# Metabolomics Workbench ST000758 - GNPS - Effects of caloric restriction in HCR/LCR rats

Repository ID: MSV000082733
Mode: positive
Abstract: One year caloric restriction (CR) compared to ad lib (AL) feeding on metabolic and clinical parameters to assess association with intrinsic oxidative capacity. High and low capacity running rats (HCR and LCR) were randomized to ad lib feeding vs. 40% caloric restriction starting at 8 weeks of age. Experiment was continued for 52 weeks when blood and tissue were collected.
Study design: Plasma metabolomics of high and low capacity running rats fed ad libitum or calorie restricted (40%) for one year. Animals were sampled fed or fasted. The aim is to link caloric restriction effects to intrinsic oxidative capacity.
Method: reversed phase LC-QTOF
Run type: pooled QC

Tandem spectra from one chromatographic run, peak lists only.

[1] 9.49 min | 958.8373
- 88.114 (6)
- 429.380 (2)
- 430.372 (4)
- 431.383 (3)
- 605.549 (5)
- 613.482 (6)
- 623.502 (4)
- 637.480 (2)
- 647.503 (44)
- 649.519 (13)
- 661.488 (2)
- 923.786 (4)
- 941.724 (11)
- 958.833 (100)

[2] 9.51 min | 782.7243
- 88.114 (21)
- 184.073 (56)
- 509.418 (3)
- 523.472 (9)
- 551.505 (31)
- 579.529 (3)
- 599.496 (5)
- 723.489 (4)
- 747.624 (3)
- 780.047 (2)
- 782.716 (100)

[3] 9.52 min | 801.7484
- 184.074 (100)
- 219.174 (35)
- 264.266 (24)
- 265.271 (20)
- 480.418 (14)
- 499.692 (9)
- 518.506 (10)
- 520.507 (27)
- 521.512 (46)
- 545.518 (19)
- 600.500 (15)
- 743.605 (11)
- 783.676 (11)
- 783.744 (95)

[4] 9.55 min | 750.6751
- 88.113 (62)
- 451.379 (26)
- 477.394 (36)
- 479.414 (17)
- 493.428 (13)
- 505.421 (13)
- 521.461 (11)
- 535.469 (10)
- 549.487 (100)
- 577.520 (16)
- 715.701 (15)
- 733.774 (12)
- 748.227 (11)
- 748.268 (12)

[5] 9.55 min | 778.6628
- 209.011 (3)
- 221.048 (9)
- 237.043 (5)
- 473.326 (15)
- 489.329 (3)
- 491.338 (12)
- 505.429 (3)
- 576.516 (2)
- 577.512 (6)
- 713.589 (3)
- 725.618 (4)
- 743.622 (61)
- 761.634 (24)
- 778.664 (100)

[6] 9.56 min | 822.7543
- 102.128 (100)
- 184.071 (34)
- 524.483 (16)
- 542.494 (16)
- 549.491 (33)
- 575.510 (12)
- 579.526 (13)
- 744.616 (14)
- 745.623 (38)
- 763.627 (14)
- 787.667 (39)
- 805.650 (20)
- 805.774 (62)
- 819.632 (40)

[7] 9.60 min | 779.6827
- 59.064 (6)
- 221.049 (12)
- 237.038 (6)
- 238.043 (6)
- 473.327 (7)
- 474.332 (13)
- 491.338 (10)
- 492.339 (13)
- 506.419 (6)
- 732.594 (11)
- 744.624 (100)
- 761.647 (5)
- 762.633 (35)
- 769.626 (21)

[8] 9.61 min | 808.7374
- 88.112 (11)
- 184.073 (85)
- 523.470 (24)
- 535.343 (19)
- 549.476 (19)
- 551.495 (23)
- 551.527 (13)
- 577.522 (100)
- 605.545 (9)
- 625.504 (12)
- 749.499 (16)
- 749.549 (18)
- 791.649 (37)
- 805.979 (20)

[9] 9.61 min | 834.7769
- 88.114 (23)
- 184.075 (6)
- 521.458 (12)
- 523.473 (23)
- 547.472 (22)
- 549.488 (23)
- 561.348 (6)
- 561.443 (5)
- 575.502 (100)
- 577.520 (20)
- 603.535 (75)
- 651.564 (5)
- 817.665 (5)
- 817.698 (12)

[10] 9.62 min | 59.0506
- 59.054 (51)
- 59.063 (100)
- 59.072 (16)

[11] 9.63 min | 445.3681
- 137.060 (2)
- 139.072 (4)
- 177.087 (3)
- 185.110 (4)
- 186.126 (5)
- 217.116 (3)
- 289.283 (13)
- 291.240 (5)
- 298.245 (5)
- 307.296 (5)
- 417.370 (4)
- 427.355 (18)
- 428.363 (8)
- 445.364 (100)

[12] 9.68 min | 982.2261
- 221.085 (38)
- 281.051 (68)
- 282.052 (27)
- 341.019 (31)
- 355.071 (77)
- 356.071 (39)
- 357.069 (42)
- 429.090 (100)
- 430.091 (63)
- 431.087 (77)
- 503.108 (70)
- 504.108 (55)
- 505.106 (83)
- 965.251 (43)
